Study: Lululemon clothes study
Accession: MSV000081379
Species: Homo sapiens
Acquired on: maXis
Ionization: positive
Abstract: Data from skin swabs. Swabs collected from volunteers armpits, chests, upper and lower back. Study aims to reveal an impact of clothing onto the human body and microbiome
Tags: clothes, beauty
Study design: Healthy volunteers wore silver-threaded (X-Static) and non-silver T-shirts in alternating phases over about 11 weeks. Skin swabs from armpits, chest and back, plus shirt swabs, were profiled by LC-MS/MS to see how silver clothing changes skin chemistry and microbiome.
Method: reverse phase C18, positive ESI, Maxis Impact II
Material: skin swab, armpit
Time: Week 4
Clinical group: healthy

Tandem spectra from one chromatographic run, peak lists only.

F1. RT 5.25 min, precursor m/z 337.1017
123.135 [12]
126.952 [18]
195.105 [16]
201.151 [11]
217.121 [14]
219.071 [14]
231.171 [12]
243.090 [12]
261.040 [9]
283.066 [13]
287.043 [15]
299.966 [15]
300.874 [20]
304.172 [8]
309.148 [18]
311.063 [16]
325.203 [15]
327.131 [16]
329.718 [12]
335.168 [14]
335.221 [53]
337.105 [100]

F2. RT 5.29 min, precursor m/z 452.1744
99.043 [34]
100.044 [41]
107.086 [38]
137.056 [35]
149.090 [38]
155.069 [100]
156.075 [46]
191.103 [38]
253.083 [41]
255.051 [36]
273.063 [34]
274.062 [37]
286.018 [37]
286.841 [33]
344.134 [53]
361.119 [48]
367.657 [35]
371.885 [33]
382.198 [33]
419.185 [33]
430.167 [48]
444.699 [39]

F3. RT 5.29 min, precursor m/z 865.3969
111.044 [9]
155.070 [38]
173.084 [37]
174.095 [12]
217.107 [27]
261.138 [11]
265.184 [10]
327.145 [9]
389.175 [21]
433.206 [21]
436.269 [9]
605.272 [13]
649.285 [11]
696.193 [11]
736.809 [10]
740.494 [11]
777.359 [17]
821.128 [10]
821.373 [16]
822.381 [14]
828.426 [10]
865.406 [100]

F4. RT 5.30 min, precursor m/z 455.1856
143.104 [18]
155.047 [15]
237.076 [19]
251.079 [23]
275.065 [15]
300.201 [14]
321.214 [14]
331.094 [18]
353.376 [14]
365.172 [16]
365.701 [14]
366.070 [18]
414.128 [18]
445.211 [26]
447.441 [16]
452.178 [25]
452.683 [32]
453.049 [14]
453.188 [18]
453.252 [15]
453.337 [16]
455.189 [100]

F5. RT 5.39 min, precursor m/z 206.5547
105.034 [100]
105.079 [30]
106.033 [30]
116.986 [23]
160.989 [69]
162.005 [14]
165.993 [20]
167.998 [16]
178.979 [15]
179.004 [23]
182.998 [14]
195.048 [33]
196.021 [17]
197.012 [46]
198.018 [20]
204.056 [15]

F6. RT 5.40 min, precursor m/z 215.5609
95.912 [17]
97.993 [20]
105.033 [100]
105.055 [17]
106.037 [40]
160.986 [21]
170.990 [20]
179.004 [9]
181.021 [20]
183.958 [8]
186.044 [22]
194.102 [18]
195.049 [33]
195.160 [17]
197.013 [17]
205.053 [14]

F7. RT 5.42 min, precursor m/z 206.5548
91.108 [2]
105.033 [100]
105.063 [11]
106.035 [11]
106.989 [7]
107.048 [10]
150.132 [11]
160.989 [35]
179.000 [32]
180.004 [19]
184.004 [11]
189.167 [10]
195.046 [16]
197.013 [28]
199.019 [13]
200.985 [10]
201.004 [9]
204.055 [13]
204.948 [5]

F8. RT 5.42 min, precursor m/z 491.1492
105.032 [14]
149.059 [26]
150.065 [4]
160.970 [4]
160.989 [5]
197.010 [4]
215.023 [5]
255.118 [3]
263.067 [3]
267.052 [4]
273.094 [3]
285.064 [4]
334.096 [100]
335.098 [11]
336.090 [5]
345.064 [4]
371.078 [10]
373.088 [4]
389.091 [8]
397.095 [3]
414.688 [4]
475.105 [12]

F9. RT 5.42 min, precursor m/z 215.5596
105.033 [100]
105.096 [18]
106.035 [15]
132.979 [14]
160.990 [26]
161.987 [12]
164.079 [22]
186.028 [23]
187.143 [17]
195.050 [24]
195.077 [13]
197.011 [12]
204.022 [18]
204.055 [28]
206.974 [6]

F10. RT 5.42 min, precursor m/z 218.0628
74.972 [4]
104.900 [7]
105.033 [100]
106.038 [7]
160.993 [17]
162.992 [6]
179.002 [26]
192.107 [10]
194.768 [9]
195.048 [25]
197.011 [25]
197.135 [6]
197.155 [9]
198.017 [8]
202.011 [6]
204.057 [20]
205.068 [11]
207.072 [11]
214.987 [7]
215.023 [47]
215.057 [7]
216.051 [5]

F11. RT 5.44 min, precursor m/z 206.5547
105.033 [100]
106.039 [15]
106.945 [7]
160.994 [18]
167.990 [12]
168.101 [17]
179.004 [13]
179.049 [9]
185.898 [11]
189.041 [8]
195.046 [15]
196.831 [10]
197.014 [27]
200.985 [9]

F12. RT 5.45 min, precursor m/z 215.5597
91.053 [16]
105.035 [100]
107.088 [20]
154.143 [18]
160.980 [20]
163.107 [18]
166.888 [9]
169.159 [18]
172.957 [34]
179.001 [29]
199.027 [15]

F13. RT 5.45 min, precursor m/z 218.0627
98.985 [31]
105.016 [33]
105.034 [100]
106.037 [16]
160.988 [69]
161.997 [18]
171.032 [16]
176.995 [19]
178.107 [35]
179.004 [32]
183.983 [26]
195.047 [43]
197.017 [95]
204.057 [42]
210.170 [25]
215.025 [82]

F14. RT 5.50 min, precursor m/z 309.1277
85.101 [13]
91.055 [8]
97.078 [6]
173.077 [5]
176.968 [8]
183.047 [6]
193.129 [6]
195.172 [5]
217.074 [6]
242.079 [5]
265.178 [6]
275.181 [7]
276.182 [5]
281.106 [7]
286.103 [7]
291.194 [6]
292.202 [5]
293.208 [6]
294.213 [6]
300.135 [9]
304.856 [5]
309.130 [100]

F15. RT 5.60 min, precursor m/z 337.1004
179.081 [4]
182.928 [3]
189.137 [8]
201.128 [7]
205.125 [6]
224.915 [7]
227.062 [6]
239.893 [7]
242.165 [5]
245.075 [9]
269.207 [4]
287.148 [5]
295.205 [5]
316.669 [7]
317.201 [5]
319.297 [3]
323.660 [3]
333.213 [4]
335.155 [6]
335.184 [5]
335.292 [6]
337.105 [100]

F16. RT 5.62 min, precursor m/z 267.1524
139.073 [16]
185.144 [11]
202.229 [4]
212.924 [14]
221.159 [14]
228.114 [11]
236.081 [16]
251.126 [14]
255.003 [21]
265.174 [12]
267.156 [100]

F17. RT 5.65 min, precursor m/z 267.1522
137.128 [24]
156.888 [18]
167.109 [12]
181.117 [15]
189.107 [25]
248.906 [16]
267.155 [100]

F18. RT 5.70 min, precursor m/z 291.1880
92.095 [5]
104.077 [26]
121.101 [22]
135.118 [26]
148.958 [22]
151.110 [19]
159.075 [19]
163.117 [33]
194.916 [14]
203.181 [21]
221.073 [16]
238.916 [24]
255.086 [15]
257.189 [19]
267.908 [22]
269.930 [26]
272.123 [14]
291.189 [100]

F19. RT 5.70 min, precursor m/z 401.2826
97.098 [15]
121.130 [18]
140.068 [16]
179.102 [15]
199.136 [12]
235.924 [16]
237.122 [13]
245.143 [12]
253.152 [20]
275.147 [22]
277.040 [15]
277.179 [17]
283.125 [17]
306.161 [16]
329.132 [18]
344.866 [20]
361.148 [22]
363.191 [16]
382.185 [14]
383.214 [19]
399.261 [21]
401.286 [100]

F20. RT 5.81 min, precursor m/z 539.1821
122.070 [89]
123.044 [78]
125.060 [78]
143.070 [83]
145.102 [86]
175.127 [78]
184.102 [89]
186.980 [67]
195.099 [72]
291.211 [69]
310.838 [72]
325.206 [94]
333.257 [72]
347.111 [69]
405.216 [97]
422.776 [72]
438.375 [81]
498.489 [72]
506.354 [100]
510.904 [72]
521.357 [97]
537.299 [81]

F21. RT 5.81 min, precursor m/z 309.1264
124.040 [28]
151.095 [63]
165.093 [80]
165.127 [65]
179.115 [70]
189.047 [73]
189.143 [40]
196.024 [15]
203.914 [73]
206.167 [73]
213.093 [58]
224.083 [73]
241.094 [55]
261.223 [38]
289.932 [23]
290.994 [33]
291.195 [100]
301.088 [78]
306.914 [28]
307.157 [63]
307.198 [55]

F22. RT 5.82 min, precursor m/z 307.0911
107.085 [34]
113.037 [36]
125.107 [62]
130.997 [26]
138.130 [36]
153.094 [50]
163.069 [60]
175.111 [40]
190.880 [52]
193.129 [46]
228.791 [12]
245.081 [40]
249.081 [62]
268.032 [40]
279.129 [52]
279.156 [32]
289.152 [36]
289.196 [64]
290.186 [36]
291.109 [50]
291.201 [100]
305.171 [58]

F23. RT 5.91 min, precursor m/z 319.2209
133.070 [14]
224.184 [15]
235.087 [7]
300.922 [14]
301.181 [15]
301.210 [11]
302.211 [23]
319.222 [100]

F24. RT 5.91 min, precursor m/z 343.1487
104.071 [11]
105.035 [36]
106.037 [9]
163.075 [100]
163.103 [11]
164.078 [10]
164.100 [10]
165.089 [5]
185.092 [12]
235.184 [12]
237.220 [10]
240.237 [6]
263.080 [9]
273.083 [5]
273.916 [8]
296.300 [8]
300.190 [9]
307.162 [10]
309.277 [11]
327.196 [9]
331.100 [6]
341.215 [9]

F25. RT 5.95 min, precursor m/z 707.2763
131.086 [7]
185.059 [7]
203.042 [7]
267.091 [8]
289.179 [7]
291.184 [7]
293.189 [9]
365.062 [7]
365.136 [100]
365.236 [7]
366.139 [28]
367.141 [14]
368.226 [8]
422.302 [6]
426.832 [6]
457.314 [8]
462.263 [7]
483.355 [8]
489.297 [9]
495.319 [7]
508.355 [6]
634.380 [6]

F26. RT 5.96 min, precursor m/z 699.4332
186.090 [29]
231.086 [35]
234.157 [32]
245.059 [25]
279.229 [34]
281.092 [26]
323.255 [31]
346.210 [29]
423.286 [32]
427.227 [43]
485.160 [26]
498.822 [36]
511.338 [26]
515.117 [27]
537.294 [27]
553.099 [27]
588.305 [31]
610.266 [33]
617.218 [33]
644.396 [27]
697.034 [30]
697.413 [100]

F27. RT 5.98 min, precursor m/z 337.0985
93.069 [74]
164.103 [35]
195.133 [90]
222.975 [100]
309.053 [65]
317.204 [97]
320.233 [39]
335.215 [68]

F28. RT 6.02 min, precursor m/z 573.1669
105.077 [8]
111.079 [10]
149.056 [10]
163.150 [13]
167.103 [10]
177.087 [8]
206.007 [10]
225.083 [8]
279.132 [9]
313.173 [7]
313.274 [9]
327.108 [7]
348.990 [10]
365.149 [7]
385.150 [9]
414.995 [10]
418.989 [7]
439.289 [11]
466.223 [8]
535.329 [8]
571.263 [11]
573.172 [100]

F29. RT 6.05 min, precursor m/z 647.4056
107.083 [18]
137.892 [17]
165.168 [20]
180.055 [18]
201.072 [18]
201.162 [26]
223.171 [21]
283.236 [17]
300.269 [19]
365.140 [19]
367.136 [20]
391.192 [17]
393.148 [20]
410.859 [18]
453.323 [18]
472.258 [19]
523.867 [18]
532.651 [25]
550.133 [23]
625.054 [22]
627.057 [18]
647.407 [100]

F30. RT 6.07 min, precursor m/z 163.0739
84.960 [22]
105.033 [100]
106.031 [22]
135.079 [9]
163.073 [95]

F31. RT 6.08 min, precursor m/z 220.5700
105.034 [100]
106.036 [22]
160.993 [20]
178.999 [55]
180.009 [22]
197.009 [36]
200.987 [31]
201.185 [12]
209.062 [18]
209.910 [8]
210.068 [33]
211.062 [23]
215.024 [44]
215.977 [23]
218.057 [21]

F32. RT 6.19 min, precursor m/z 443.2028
113.096 [12]
135.121 [15]
142.932 [13]
183.006 [17]
189.156 [11]
194.021 [14]
203.139 [12]
241.085 [18]
269.979 [12]
316.141 [16]
332.973 [14]
334.997 [11]
355.152 [12]
363.256 [13]
364.209 [11]
367.294 [11]
385.154 [13]
401.153 [12]
418.708 [11]
440.216 [16]
440.843 [17]
443.206 [100]

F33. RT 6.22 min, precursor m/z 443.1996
133.084 [97]
151.112 [77]
165.094 [70]
219.067 [60]
258.981 [100]
262.183 [70]
278.228 [90]
298.244 [60]
365.164 [60]
366.157 [77]
369.182 [73]
390.130 [77]
399.134 [77]
407.287 [97]
419.177 [80]
421.169 [70]
423.174 [60]
424.173 [67]
437.146 [87]
438.189 [87]
441.249 [60]
441.293 [83]

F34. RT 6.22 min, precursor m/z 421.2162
136.074 [19]
227.176 [19]
252.991 [17]
265.203 [18]
278.012 [32]
279.009 [17]
281.055 [26]
287.104 [16]
287.235 [17]
320.190 [16]
328.132 [24]
341.207 [16]
341.265 [100]
342.263 [29]
347.129 [19]
364.247 [17]
366.165 [17]
385.174 [19]
399.221 [17]
402.167 [21]
405.160 [18]
419.185 [34]

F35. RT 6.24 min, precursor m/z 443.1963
107.073 [36]
189.107 [34]
195.113 [31]
201.193 [40]
222.977 [45]
228.077 [31]
235.127 [31]
240.235 [31]
241.067 [36]
257.308 [47]
290.173 [42]
363.252 [46]
363.314 [92]
364.318 [49]
365.145 [54]
383.156 [33]
403.710 [42]
409.287 [35]
419.177 [100]
437.186 [39]
441.249 [36]
441.304 [62]

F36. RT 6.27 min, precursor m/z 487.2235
135.118 [49]
171.118 [53]
254.860 [44]
257.081 [63]
257.103 [46]
263.090 [54]
272.130 [61]
280.942 [47]
281.249 [72]
285.103 [51]
292.110 [47]
323.800 [47]
331.235 [58]
360.676 [47]
399.679 [46]
414.761 [47]
429.176 [49]
438.259 [47]
474.573 [51]
479.763 [53]
484.288 [51]
485.275 [100]

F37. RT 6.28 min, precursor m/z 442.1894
119.085 [26]
125.096 [35]
133.088 [47]
169.195 [35]
233.118 [35]
254.123 [27]
255.105 [30]
275.217 [38]
281.242 [30]
338.157 [41]
341.255 [36]
347.170 [30]
363.312 [100]
364.312 [35]
365.000 [41]
365.154 [59]
385.107 [28]
401.165 [27]
414.278 [39]
419.186 [33]
421.279 [34]
438.190 [45]

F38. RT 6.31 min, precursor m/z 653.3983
89.061 [9]
101.068 [8]
134.908 [12]
137.091 [8]
153.092 [9]
212.207 [9]
239.101 [8]
253.127 [10]
272.163 [10]
349.166 [9]
377.180 [9]
406.275 [9]
409.215 [11]
427.153 [10]
465.305 [11]
467.213 [9]
467.306 [10]
471.424 [10]
481.085 [15]
581.380 [11]
650.319 [10]
653.400 [100]

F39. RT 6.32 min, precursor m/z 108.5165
89.954 [100]
96.996 [100]
97.041 [43]
98.900 [43]

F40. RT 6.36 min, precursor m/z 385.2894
136.918 [47]
155.109 [19]
164.148 [24]
174.974 [20]
197.157 [18]
221.147 [21]
288.902 [25]
314.104 [20]
314.842 [15]
333.140 [19]
342.687 [19]
357.351 [15]
360.358 [21]
364.273 [18]
365.247 [14]
369.132 [14]
372.015 [30]
381.135 [28]
383.155 [20]
383.281 [13]
385.294 [100]

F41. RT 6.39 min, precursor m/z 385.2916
172.943 [17]
190.952 [14]
209.151 [13]
223.005 [25]
263.085 [15]
276.116 [19]
287.157 [17]
288.177 [25]
302.849 [13]
325.162 [14]
337.245 [15]
353.693 [14]
357.185 [17]
369.169 [16]
370.204 [5]
370.664 [22]
383.264 [13]
385.294 [100]

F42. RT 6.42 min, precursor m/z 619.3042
149.092 [5]
205.070 [6]
239.082 [8]
241.042 [6]
288.898 [6]
289.949 [5]
307.197 [6]
321.223 [7]
416.949 [7]
456.335 [8]
477.989 [8]
499.362 [17]
500.361 [5]
501.370 [5]
510.301 [7]
519.333 [6]
539.344 [5]
539.418 [8]
561.340 [6]
573.746 [6]
589.774 [5]
619.309 [100]

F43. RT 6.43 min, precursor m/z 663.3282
135.114 [12]
136.060 [8]
175.100 [7]
223.172 [7]
229.122 [7]
243.121 [10]
249.047 [8]
253.200 [8]
269.103 [10]
337.113 [8]
347.222 [8]
354.162 [8]
378.212 [12]
391.200 [7]
434.785 [8]
437.013 [11]
437.350 [8]
543.382 [18]
544.393 [11]
583.371 [8]
661.303 [12]
663.336 [100]

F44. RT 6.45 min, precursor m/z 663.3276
95.083 [4]
101.022 [5]
159.115 [5]
175.153 [6]
255.070 [5]
281.085 [4]
287.141 [5]
303.144 [5]
310.227 [4]
331.253 [5]
337.099 [6]
353.190 [5]
403.078 [4]
482.261 [5]
543.388 [15]
549.051 [6]
572.259 [7]
583.381 [7]
629.819 [5]
661.384 [6]
661.457 [6]
663.337 [100]

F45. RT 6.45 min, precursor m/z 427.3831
105.069 [10]
194.946 [9]
203.125 [10]
230.904 [10]
244.047 [12]
257.173 [7]
258.270 [9]
284.088 [8]
315.126 [12]
324.262 [10]
324.327 [100]
325.330 [16]
326.342 [13]
355.239 [9]
369.159 [10]
383.827 [10]
387.264 [10]
405.192 [8]
409.267 [8]
409.327 [9]
414.205 [8]
425.192 [17]

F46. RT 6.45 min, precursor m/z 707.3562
147.086 [9]
161.131 [11]
174.135 [10]
232.022 [8]
275.055 [8]
327.202 [9]
365.183 [8]
367.214 [8]
422.793 [9]
452.201 [8]
467.334 [8]
477.288 [9]
501.383 [9]
551.195 [9]
587.413 [38]
605.401 [8]
608.472 [8]
688.704 [10]
689.457 [10]
704.409 [8]
705.473 [13]
707.361 [100]

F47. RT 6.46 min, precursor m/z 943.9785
167.106 [100]
176.103 [74]
258.164 [71]
269.214 [80]
389.851 [66]
458.725 [66]
499.272 [94]
529.975 [69]
538.033 [86]
575.197 [83]
595.320 [94]
649.395 [80]
652.276 [86]
668.581 [69]
679.257 [71]
687.330 [69]
704.446 [66]
866.178 [71]
867.433 [83]
935.683 [97]
935.982 [86]
941.569 [86]

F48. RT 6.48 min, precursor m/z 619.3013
111.114 [16]
213.110 [13]
230.989 [13]
241.156 [17]
246.924 [13]
265.090 [12]
275.025 [12]
275.184 [13]
288.912 [12]
292.927 [12]
319.224 [18]
363.252 [12]
413.346 [14]
427.293 [12]
499.354 [18]
500.364 [12]
528.092 [13]
558.037 [12]
563.635 [13]
617.406 [20]
617.441 [24]
619.310 [100]

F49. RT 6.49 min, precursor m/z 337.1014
152.098 [13]
167.081 [11]
171.992 [15]
179.038 [7]
222.993 [8]
248.745 [9]
278.910 [4]
281.049 [12]
291.232 [11]
319.226 [10]
319.300 [7]
324.126 [7]
326.148 [13]
326.281 [11]
335.274 [9]
337.104 [100]

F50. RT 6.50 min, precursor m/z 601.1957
89.061 [42]
131.073 [42]
153.129 [49]
187.100 [38]
221.142 [38]
233.076 [100]
239.147 [41]
289.176 [38]
312.100 [37]
322.658 [52]
323.893 [44]
360.143 [38]
361.194 [37]
381.065 [42]
384.131 [44]
387.232 [37]
429.251 [62]
447.150 [48]
479.174 [56]
517.996 [37]
519.361 [44]
558.296 [47]

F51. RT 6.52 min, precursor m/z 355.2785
107.086 [13]
145.977 [9]
219.209 [11]
220.899 [12]
225.152 [12]
253.108 [8]
259.116 [11]
283.156 [7]
301.264 [17]
304.147 [6]
313.932 [3]
325.152 [12]
333.217 [9]
353.150 [20]
353.264 [13]
353.290 [9]
355.283 [100]

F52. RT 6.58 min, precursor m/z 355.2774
129.090 [15]
142.937 [55]
167.972 [33]
177.165 [55]
187.149 [38]
203.145 [40]
222.913 [40]
227.053 [27]
252.184 [51]
253.150 [53]
271.152 [40]
301.102 [47]
311.049 [71]
313.911 [64]
321.121 [58]
332.174 [45]
333.213 [60]
339.238 [60]
345.706 [56]
353.178 [51]
353.266 [100]
353.329 [35]

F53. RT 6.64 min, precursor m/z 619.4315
166.957 [8]
191.109 [13]
225.146 [7]
248.981 [7]
255.077 [7]
255.927 [7]
263.164 [6]
267.173 [6]
281.039 [6]
317.137 [6]
321.244 [9]
349.203 [7]
407.111 [8]
409.167 [6]
442.698 [9]
451.304 [7]
513.239 [9]
558.028 [7]
579.293 [7]
611.261 [7]
617.461 [9]
619.440 [100]

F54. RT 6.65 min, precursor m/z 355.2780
158.998 [31]
189.985 [27]
196.097 [40]
245.066 [35]
255.207 [48]
269.195 [46]
277.163 [54]
293.012 [46]
308.910 [35]
312.206 [54]
319.130 [31]
319.261 [63]
321.186 [27]
322.250 [58]
331.286 [48]
353.150 [60]
353.268 [100]

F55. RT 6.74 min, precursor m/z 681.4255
121.099 [9]
125.078 [9]
139.054 [9]
151.142 [8]
181.088 [10]
223.068 [10]
235.130 [8]
241.082 [8]
257.141 [10]
259.157 [8]
274.157 [12]
283.176 [9]
297.107 [8]
365.178 [11]
436.210 [11]
493.322 [13]
495.231 [8]
495.327 [9]
514.254 [9]
558.272 [9]
679.422 [11]
681.434 [100]

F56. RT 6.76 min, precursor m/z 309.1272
109.094 [12]
163.117 [10]
197.149 [12]
211.173 [11]
220.059 [6]
237.186 [9]
258.865 [11]
285.036 [10]
295.085 [6]
309.128 [100]

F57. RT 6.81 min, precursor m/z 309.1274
97.104 [11]
112.082 [9]
153.087 [11]
165.045 [11]
169.125 [9]
179.073 [9]
191.183 [3]
261.101 [7]
291.103 [4]
291.184 [12]
291.266 [7]
292.184 [6]
293.186 [10]
307.218 [8]
309.130 [100]

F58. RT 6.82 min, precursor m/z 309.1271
123.079 [10]
160.069 [9]
165.158 [13]
272.922 [8]
283.334 [4]
290.882 [7]
307.216 [11]
307.263 [5]
309.129 [100]

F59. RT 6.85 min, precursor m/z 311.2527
165.163 [14]
182.888 [6]
186.895 [17]
191.147 [16]
195.069 [14]
259.799 [10]
268.270 [13]
279.232 [7]
288.184 [17]
296.270 [12]
297.275 [8]
309.092 [10]
309.137 [17]
309.165 [17]
311.256 [100]

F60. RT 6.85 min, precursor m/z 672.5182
115.006 [12]
115.110 [32]
117.091 [12]
163.122 [12]
173.154 [34]
179.046 [14]
191.168 [17]
231.199 [23]
237.017 [16]
249.210 [16]
297.175 [13]
309.235 [17]
325.274 [13]
347.292 [13]
355.272 [13]
485.366 [13]
527.278 [15]
575.383 [15]
639.990 [14]
655.502 [13]
659.502 [14]
672.526 [100]
